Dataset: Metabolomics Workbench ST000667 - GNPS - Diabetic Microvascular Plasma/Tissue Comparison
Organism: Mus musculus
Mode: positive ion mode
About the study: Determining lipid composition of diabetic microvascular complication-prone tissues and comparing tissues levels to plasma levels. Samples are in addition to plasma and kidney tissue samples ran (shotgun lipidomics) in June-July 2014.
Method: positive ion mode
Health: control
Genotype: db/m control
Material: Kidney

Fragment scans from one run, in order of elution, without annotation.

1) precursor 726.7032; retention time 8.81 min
moz = { 726.7051,59.0634,668.6476,685.4330,453.3594,585.5211,531.4815,532.4917,235.0965,668.6068,724.3899,691.5891,691.5512,668.6210 };
abundance = { 100,10,9,6,2,2,2,1,1,1,1,1,1,1 };

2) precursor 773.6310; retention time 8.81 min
moz = { 773.6228,632.5757,59.0616,309.2737,730.4897,128.9550,111.0932 };
abundance = { 100,3,3,2,1,1,1 };

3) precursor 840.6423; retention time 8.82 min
moz = { 822.7153,840.6496,660.6642,264.2686,642.6476,678.6723,655.5620,292.2984,644.6696,282.2785,630.6675 };
abundance = { 100,46,44,17,12,10,8,8,5,4,3 };

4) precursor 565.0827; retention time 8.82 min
moz = { 371.0542,195.0361,329.0099,310.9983,565.0839,268.9476 };
abundance = { 100,22,13,5,4,3 };

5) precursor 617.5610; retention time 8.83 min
moz = { 617.5547,530.4602,59.0631,195.0339,530.4887 };
abundance = { 100,42,22,15,9 };

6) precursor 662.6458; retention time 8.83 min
moz = { 644.6303,262.2524,662.6458,626.6174,280.2637,276.2687,250.2520 };
abundance = { 100,33,26,9,7,6,3 };

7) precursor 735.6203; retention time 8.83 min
moz = { 184.0747,59.0637,389.3088,541.3946,185.0777,610.2738,389.2944,312.2400,703.6832 };
abundance = { 100,28,19,15,12,11,8,8,6 };

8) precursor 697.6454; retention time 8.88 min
moz = { 59.0635,582.5487,599.5100,369.3763,361.2999,370.3493 };
abundance = { 100,20,13,9,4,3 };

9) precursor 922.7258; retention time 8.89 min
moz = { 195.0365,922.7223,196.0406,184.0731,116.9673,749.5472 };
abundance = { 100,92,11,8,5,3 };

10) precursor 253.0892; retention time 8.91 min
moz = { 195.0362,116.9686,59.0633,253.0900,134.9781,88.9384,114.9531 };
abundance = { 100,79,40,12,6,3,3 };

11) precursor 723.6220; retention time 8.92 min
moz = { 723.6193,59.0631,706.4963,631.6383 };
abundance = { 100,21,16,1 };

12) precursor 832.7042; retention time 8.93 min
moz = { 750.5485,832.7110,184.0737,749.5495 };
abundance = { 100,81,11,10 };

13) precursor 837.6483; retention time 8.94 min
moz = { 837.6485,673.6250,652.5380,778.6074,654.6105,643.6235,111.0919,643.5829,672.6367,652.5160,802.6842,184.0779,652.5855,750.5728 };
abundance = { 100,25,24,12,5,5,5,4,4,3,3,2,2,2 };

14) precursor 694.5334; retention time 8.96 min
moz = { 579.5352,694.5295,659.5931,264.2674,407.2539,579.5878,395.3495 };
abundance = { 100,31,19,5,4,4,4 };

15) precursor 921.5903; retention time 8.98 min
moz = { 195.0351,921.5964,116.9654 };
abundance = { 100,65,4 };

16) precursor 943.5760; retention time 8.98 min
moz = { 184.0736,749.5468,185.0776,686.5689,687.5676,685.5651,186.0797,943.5735 };
abundance = { 100,38,16,14,7,6,4,3 };

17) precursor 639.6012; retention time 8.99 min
moz = { 59.0668,59.0783 };
abundance = { 100,22 };

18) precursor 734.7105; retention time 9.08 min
moz = { 734.7117,59.0633,658.6474,184.0728,601.5202,435.3453,437.3616,629.5486,262.2532,407.3141,717.5959,732.3393,676.6548,640.6436 };
abundance = { 100,13,5,4,4,4,3,1,1,1,1,1,1,1 };

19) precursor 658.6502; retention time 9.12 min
moz = { 658.6442,262.2529,280.2621,593.3723,623.4276,623.5809,585.5480,338.3409,280.3076,641.4376,640.6336,585.5258,250.2476,283.0101 };
abundance = { 100,17,6,6,5,4,4,2,2,1,1,1,1,1 };

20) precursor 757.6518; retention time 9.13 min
moz = { 757.6446,675.6361,59.0622,698.4898,604.5268,411.3792,412.3875 };
abundance = { 100,21,5,4,3,3,1 };

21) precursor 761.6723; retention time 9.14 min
moz = { 184.0748,761.6825,509.3098,464.3746,59.0618,463.3911,703.6036,195.0378,461.3593,525.3773,642.2224 };
abundance = { 100,52,38,37,23,23,23,18,14,10,5 };

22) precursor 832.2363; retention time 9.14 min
moz = { 832.2419,355.0735,281.0493,415.0341,503.1081,429.0944,577.1210,489.0515,221.0876,355.3719,373.0814 };
abundance = { 100,29,14,12,8,7,5,3,3,2,1 };

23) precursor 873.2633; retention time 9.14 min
moz = { 873.2648,59.0657,184.0701,855.7230,551.4987,687.5964,195.0330,687.6353,409.3765,59.0601,703.0365 };
abundance = { 100,7,6,4,3,3,3,2,1,1,1 };

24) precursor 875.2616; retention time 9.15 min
moz = { 875.2718,184.0740,689.6337,816.7861,59.0641,690.6500,816.7120,125.0014,728.9395,771.0271,689.6740 };
abundance = { 100,97,45,13,9,8,8,8,5,4,4 };

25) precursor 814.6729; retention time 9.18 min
moz = { 814.6731,755.4918,197.0814,629.5473,184.0726,779.5438,631.5134,763.5309,797.6234,747.4835,755.5250,673.5119,185.0797,745.5108 };
abundance = { 100,15,10,9,9,5,4,4,4,4,3,3,3,3 };

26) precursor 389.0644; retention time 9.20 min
moz = { 195.0370,116.9687,371.0558,389.0679,134.9781 };
abundance = { 100,34,17,6,5 };

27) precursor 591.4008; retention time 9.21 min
moz = { 533.3536,591.3995,449.0011,530.9951,533.3942,59.0634,427.0123 };
abundance = { 100,50,24,19,12,10,4 };

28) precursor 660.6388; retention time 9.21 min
moz = { 660.6373,59.0645,625.5855,195.0388,297.2533,643.6320,284.2685 };
abundance = { 100,22,17,8,6,3,2 };

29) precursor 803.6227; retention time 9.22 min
moz = { 803.6168,745.5662,59.0621,688.6177,768.7104,743.4820,686.6231,415.2036,743.3405,743.3828,604.5456,59.0701,785.7212,768.5520 };
abundance = { 100,9,9,8,7,4,4,3,3,3,2,2,1,1 };

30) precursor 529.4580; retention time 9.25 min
moz = { 529.4581,335.1236,195.0445,217.0159,335.2202,235.1682,473.3969,161.1125,59.0626,217.0339,161.0999 };
abundance = { 100,26,12,11,7,6,5,5,4,2,2 };

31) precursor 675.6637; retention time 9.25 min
moz = { 640.6259,360.3515,675.6639,658.6368 };
abundance = { 100,58,13,3 };

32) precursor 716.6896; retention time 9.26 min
moz = { 716.6886,59.0635 };
abundance = { 100,37 };

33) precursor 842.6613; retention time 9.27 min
moz = { 680.6168,842.6627,793.6202,793.5911,782.6035,782.5545,783.5153,736.5703,681.6246,762.6080,682.6293,609.5457,197.0777,780.5670 };
abundance = { 100,100,37,24,16,12,11,11,10,8,7,7,6,6 };

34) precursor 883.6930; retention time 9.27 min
moz = { 883.6987,866.6191,779.5871,689.5526,779.5559,825.6149,823.4873,825.6494,680.6046,195.0337,59.0628,823.5562,779.6098,195.0278 };
abundance = { 100,19,11,8,6,5,5,4,3,3,3,2,2,2 };

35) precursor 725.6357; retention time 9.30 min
moz = { 708.4962,665.6465,480.4189,361.2795,683.6098,59.0624,494.4274,59.0657,195.0299 };
abundance = { 100,58,49,43,39,26,17,12,10 };

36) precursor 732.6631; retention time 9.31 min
moz = { 715.6161,641.6382,715.5875,696.5709,205.2000,411.3715,184.0846,81.0681,223.1665,166.0638,257.1855,355.2472,75.0583,195.0338 };
abundance = { 100,95,83,66,62,51,42,28,28,24,20,18,11,9 };

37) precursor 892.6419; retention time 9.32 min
moz = { 892.6386,796.6251,857.7664,834.6032,857.7408,845.6775,796.6539,640.6147,593.4986,576.5157,857.6982,856.7159,578.5161,575.4957 };
abundance = { 100,62,41,36,34,27,19,10,9,9,8,8,7,7 };

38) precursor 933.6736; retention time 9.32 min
moz = { 933.6757,633.4883,606.5461,632.4750,873.5630,59.0648,854.7125,293.2143,616.5040,871.5233,195.0358,634.4915,274.9809,916.7915 };
abundance = { 100,24,17,16,10,7,7,7,6,5,4,3,3,3 };

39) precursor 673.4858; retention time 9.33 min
moz = { 638.6148,358.3343,548.0342,656.6266,639.6037 };
abundance = { 100,25,12,10,3 };

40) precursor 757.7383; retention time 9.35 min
moz = { 757.7308,697.5888,337.2394,100.1126,355.2505,532.4846,356.2504,338.2422,715.5916,696.6022,603.5471,123.1112,439.3847,722.6038 };
abundance = { 100,29,15,14,7,7,7,4,4,4,3,3,3,2 };

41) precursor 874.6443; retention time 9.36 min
moz = { 874.6443,680.6179,217.0176,689.6431,545.5025,195.0356 };
abundance = { 100,88,48,13,6,4 };

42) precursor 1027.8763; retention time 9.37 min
moz = { 969.8309,1027.8871,184.0730,685.5549,991.8154 };
abundance = { 100,21,13,3,3 };

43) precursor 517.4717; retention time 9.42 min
moz = { 517.4734,123.1164,480.9291,196.0416,81.0716 };
abundance = { 100,6,5,1,1 };

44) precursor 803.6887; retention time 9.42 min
moz = { 803.6774,59.0629,195.0312,745.6171,743.4683,184.0735 };
abundance = { 100,14,2,2,2,2 };

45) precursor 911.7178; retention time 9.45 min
moz = { 911.7239,793.5948,821.6357,853.6478,851.4854,894.7024,903.0748,864.6001,793.6197,717.6000,624.4968,793.6321,59.0635,594.2514 };
abundance = { 100,5,5,5,4,4,3,3,2,2,2,2,2,2 };

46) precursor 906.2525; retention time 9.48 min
moz = { 906.2538,817.5964,429.0874,355.0710,341.0178,281.0512,221.0824,111.0915,870.7331,415.0438,503.0977,889.2186,897.6100,888.7820 };
abundance = { 100,17,16,12,6,5,3,2,2,2,1,1,1,1 };

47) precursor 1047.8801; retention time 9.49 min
moz = { 1047.8774,253.0894,184.0737,195.0366,791.6412,853.6796,59.0638,767.6373,853.8027 };
abundance = { 100,19,13,4,2,2,1,1,1 };

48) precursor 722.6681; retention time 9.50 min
moz = { 687.6227,722.6597,425.3993,337.2750,705.6263,705.4987,704.6715 };
abundance = { 100,38,22,19,9,5,4 };

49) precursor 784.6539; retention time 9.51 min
moz = { 784.6612,184.0745,599.4987,767.6255,167.0706,221.1121,185.0744,782.0747,765.2150,749.6592,439.4374,735.5966,177.1613,261.1506 };
abundance = { 100,64,53,50,47,16,9,9,8,8,8,6,6,5 };

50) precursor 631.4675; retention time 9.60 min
moz = { 631.4678,197.0809,613.6098,612.6041,299.1653,237.1136,613.4556,549.3936,195.0353,289.1470,173.1343,175.1466,211.0938,203.1826 };
abundance = { 100,21,12,6,5,3,3,3,3,3,3,2,2,2 };

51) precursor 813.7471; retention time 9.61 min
moz = { 197.0816,796.6268,198.0850,778.6173,237.1128,149.1333,714.5502,764.6021,263.1284,135.1176,163.1488,177.1643,600.5557,231.1017 };
abundance = { 100,77,24,14,9,7,6,5,5,5,5,5,4,4 };

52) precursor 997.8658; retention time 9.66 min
moz = { 997.8614,184.0743,741.6182,803.6473,817.6082,941.8052,980.7712,685.5604,937.6039,803.7292,668.4725,980.8506,815.6289,937.6464 };
abundance = { 100,12,2,2,2,1,1,1,1,1,1,1,1,1 };

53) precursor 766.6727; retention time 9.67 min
moz = { 766.6786,625.5182,495.4294,492.4100,494.4254,549.4922,521.4577,577.4987,468.4025,493.4082,579.5261,184.0773,523.4626,577.5224 };
abundance = { 100,37,15,10,10,9,6,6,6,5,5,5,4,4 };

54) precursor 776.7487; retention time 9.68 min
moz = { 758.7318,776.7424,264.2675,502.4941,385.2736,661.6103,575.5085,520.5105,477.3875,392.2982,635.5406 };
abundance = { 100,32,20,19,9,7,5,5,5,4,3 };

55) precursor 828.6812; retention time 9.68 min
moz = { 828.6843,211.0980,769.4707,645.4858,811.6700,811.6349,599.4907,613.5934,613.5648,557.4536,199.0925,531.4349,197.0834,135.1211 };
abundance = { 100,29,11,5,5,3,3,3,3,2,2,2,2,2 };

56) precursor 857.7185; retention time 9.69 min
moz = { 857.7236,59.0646,774.5405,792.5400,762.5127,195.0388,762.4850,762.5298,822.6171,798.5454,792.5903,775.6328,839.7528,822.5787 };
abundance = { 100,9,6,4,4,4,2,1,1,1,1,1,1,1 };

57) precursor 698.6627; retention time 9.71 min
moz = { 663.6248,425.3965,313.2764,698.6525,453.4275 };
abundance = { 100,11,10,6,5 };

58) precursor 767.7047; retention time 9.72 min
moz = { 626.5181,521.4489,195.0353,550.4646,59.0639,339.2933,552.5012,184.0784,550.5043,509.4478,166.0921 };
abundance = { 100,25,21,20,17,16,15,12,10,10,6 };

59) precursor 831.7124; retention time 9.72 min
moz = { 831.7175,59.0631,184.0714,813.7603,773.6111,648.4852 };
abundance = { 100,12,1,1,1,1 };

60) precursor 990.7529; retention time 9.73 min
moz = { 990.7476,645.4855,796.6499,669.4860,671.4871,195.0354,796.6786,973.7360,647.5081,385.2701,695.4903,196.0402,285.2365,955.5870 };
abundance = { 100,15,11,7,5,4,4,3,3,2,2,2,1,1 };

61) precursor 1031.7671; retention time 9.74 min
moz = { 1031.7795,996.7977,946.7051,772.5451,795.6501,954.5751,936.5331,610.5184,837.7745,936.5634,837.7074,237.0832,1014.7438,531.4843 };
abundance = { 100,11,7,5,5,4,4,3,3,3,3,3,3,2 };

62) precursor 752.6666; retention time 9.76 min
moz = { 752.6711,507.4384,481.4247,493.4194,479.4041,509.4549,495.4406,734.7338,535.4730,577.5200,521.4577,467.4080,717.6646,453.3965 };
abundance = { 100,23,21,17,17,16,12,10,9,8,8,7,6,4 };

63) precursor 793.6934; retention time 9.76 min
moz = { 793.6989,184.0733,735.5666,652.5300,59.0640,185.0780,521.4570,608.5720 };
abundance = { 100,65,38,30,14,11,5,3 };

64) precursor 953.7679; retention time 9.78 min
moz = { 953.7622,759.5665,871.6552,59.0640,871.6715,628.5293,864.5513,945.1664,923.4636,847.6861,854.5394,759.5244,759.6216,906.6219 };
abundance = { 100,6,5,4,3,3,2,2,2,2,1,1,1,1 };

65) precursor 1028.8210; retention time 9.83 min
moz = { 1028.8267,993.7832,1011.7909,609.5226,769.5453,311.2371,834.6081,683.5457,946.7028,184.0735,834.6561,792.5997,293.2301,385.2744 };
abundance = { 100,22,18,16,6,4,4,3,3,3,2,2,2,2 };

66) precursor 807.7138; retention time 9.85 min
moz = { 807.7133,59.0632,184.0741,493.4284 };
abundance = { 100,12,3,1 };

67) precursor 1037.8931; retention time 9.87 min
moz = { 1037.8905,184.0734,843.8178,781.6663,1026.8878,873.6816,687.4982,1025.9022,709.4292 };
abundance = { 100,12,6,3,1,1,1,1,1 };

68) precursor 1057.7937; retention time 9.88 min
moz = { 1057.8079,801.6812,195.0369,997.7150,999.7216,742.6068,863.8048,184.0752,899.7267,821.6823,1040.9033,1015.0752,998.8632,874.8420 };
abundance = { 100,9,9,9,8,8,5,4,4,4,3,3,3,3 };

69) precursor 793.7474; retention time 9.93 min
moz = { 548.4741,522.4595,576.5078,520.4426,496.4440,547.4697,521.4554,495.4400,519.4405,550.4883,575.5023,494.4272,493.4255,604.5325 };
abundance = { 100,76,68,66,61,48,38,38,34,24,22,19,13,12 };

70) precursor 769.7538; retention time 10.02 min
moz = { 769.7465,628.5345,524.4727,510.4593,696.6665,197.0804,523.4662,496.4439,495.4366,538.4716,341.3030,509.4691,627.5292,538.4941 };
abundance = { 100,10,6,6,5,3,2,2,2,1,1,1,1,1 };

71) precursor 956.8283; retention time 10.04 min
moz = { 628.6011,611.4993,938.8293,921.7878,939.7719,874.6923,623.5013,262.2532,609.5319,697.5350,313.2717,683.4984,610.5830,311.2383 };
abundance = { 100,47,38,30,26,26,25,14,13,12,12,11,9,7 };

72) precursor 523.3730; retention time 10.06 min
moz = { 523.3793,197.0814,505.3715,109.1036,133.1046,491.3538,273.2545,313.2891,505.3608,95.0913,349.2078,291.1642,215.1910,441.3197 };
abundance = { 100,41,20,7,6,6,6,5,4,3,3,3,2,2 };

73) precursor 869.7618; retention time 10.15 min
moz = { 524.4734,523.4747,852.7051,796.7484,596.4603,596.4774,551.4968,811.5828,313.2727,624.5105,730.7032,787.6812,123.1195,312.2377 };
abundance = { 100,83,29,26,21,17,16,15,14,13,12,10,9,8 };

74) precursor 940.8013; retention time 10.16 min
moz = { 940.8027,575.4996,623.5037,647.4961,612.5948,59.0635,903.7678,628.5323,800.6747,264.2628,313.2718,920.7843,853.5550,686.3947 };
abundance = { 100,22,13,8,4,4,3,2,2,2,1,1,1,1 };

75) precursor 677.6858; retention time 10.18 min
moz = { 660.6613,340.3596,338.3403,579.5276,321.3141,338.3602 };
abundance = { 100,36,24,11,6,5 };

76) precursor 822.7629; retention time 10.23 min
moz = { 549.4776,577.5060,548.4717,576.5023,524.4734,525.4744,551.4896,550.4875,523.4639,547.4680,575.4979,522.4539,579.5219,521.4524 };
abundance = { 100,83,75,60,52,52,46,33,30,22,15,10,6,5 };

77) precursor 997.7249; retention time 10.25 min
moz = { 652.5340,651.5305,195.0364,980.7787,696.4982,650.5180,624.5081,980.7440,623.4965,649.5098,877.7040,724.5319,654.5501,695.4887 };
abundance = { 100,60,47,15,15,13,13,9,7,6,6,5,5,5 };

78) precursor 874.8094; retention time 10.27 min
moz = { 576.5035,577.5065,575.4961,601.5088,857.7462,600.5043,603.5223,574.4888,602.5196,599.5008,573.4844,839.7379,579.5231,578.5186 };
abundance = { 100,100,73,71,64,51,46,43,39,15,14,7,7,7 };

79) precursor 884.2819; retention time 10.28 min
moz = { 884.2829,877.7174,579.8197,580.8245,611.8761,612.8867,581.8312,597.4861,610.8623,613.8959,575.4967,578.8170,810.7493,621.4671 };
abundance = { 100,29,25,21,13,13,9,3,3,3,2,2,2,2 };

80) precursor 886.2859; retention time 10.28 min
moz = { 886.2904,581.8337,613.8885,580.8251,867.8378,582.8330,614.8939,612.8867 };
abundance = { 100,53,31,6,4,4,4,2 };

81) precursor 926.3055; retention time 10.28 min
moz = { 601.5209,599.5009,926.3045,603.5288,881.7423,890.7647,553.5060,580.5292,552.5086,908.7738,881.7645,652.5305,602.5264,579.5175 };
abundance = { 100,74,68,22,15,15,13,10,8,8,8,7,7,7 };

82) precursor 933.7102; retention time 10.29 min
moz = { 851.7062,933.7203,605.6136,604.5959 };
abundance = { 100,93,11,6 };

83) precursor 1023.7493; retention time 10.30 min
moz = { 195.0364,678.5515,677.5472,1006.7985,696.4947,963.7617,877.7214,903.7443,695.5091,311.2394,787.7841,116.9689,367.3228,143.1155 };
abundance = { 100,97,56,26,15,9,9,9,7,6,6,5,4,4 };

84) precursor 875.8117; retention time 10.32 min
moz = { 577.5054,578.5114,576.5007,858.7491,602.5109,601.5074,575.4910,600.5027,579.5210,59.0636,574.4883,603.5253,580.5260,604.5308 };
abundance = { 100,85,77,70,68,65,53,30,21,19,18,13,13,12 };

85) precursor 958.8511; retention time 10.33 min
moz = { 630.6179,958.8483,262.2535,612.6051 };
abundance = { 100,23,11,7 };

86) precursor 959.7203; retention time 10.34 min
moz = { 631.6168,877.7178,959.7251,630.6163,901.7134,262.2508,613.6060,263.2568,797.7872,612.6028 };
abundance = { 100,90,87,54,20,12,7,6,4,4 };

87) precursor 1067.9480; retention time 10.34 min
moz = { 1067.9381,903.7341,184.0739,638.4973,1007.6880,905.7426,927.7263,783.6616,927.7591,797.7653,900.8386,902.7319,904.7369 };
abundance = { 100,21,10,2,2,1,1,1,1,1,1,1,1 };

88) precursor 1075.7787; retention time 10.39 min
moz = { 1075.7822,195.0372,797.7818,839.8458,116.9670,827.7056,729.5722,998.8108,226.9880,881.7498,892.8509,1058.8556,954.7612,1028.8354 };
abundance = { 100,76,27,6,5,5,5,5,5,4,3,3,3,3 };

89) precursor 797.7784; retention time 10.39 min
moz = { 797.7757,524.4739,552.5040,523.4701,551.5012,724.6930,658.6403 };
abundance = { 100,19,10,10,5,4,1 };

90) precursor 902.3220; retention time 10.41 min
moz = { 902.3181,597.8619,613.8871,596.8567,598.8728,614.8878 };
abundance = { 100,63,30,5,4,3 };

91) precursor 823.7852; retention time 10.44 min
moz = { 550.4889,549.4858,552.5038,578.5203,524.4737,551.5004,523.4692,577.5159 };
abundance = { 100,55,44,30,23,23,13,12 };
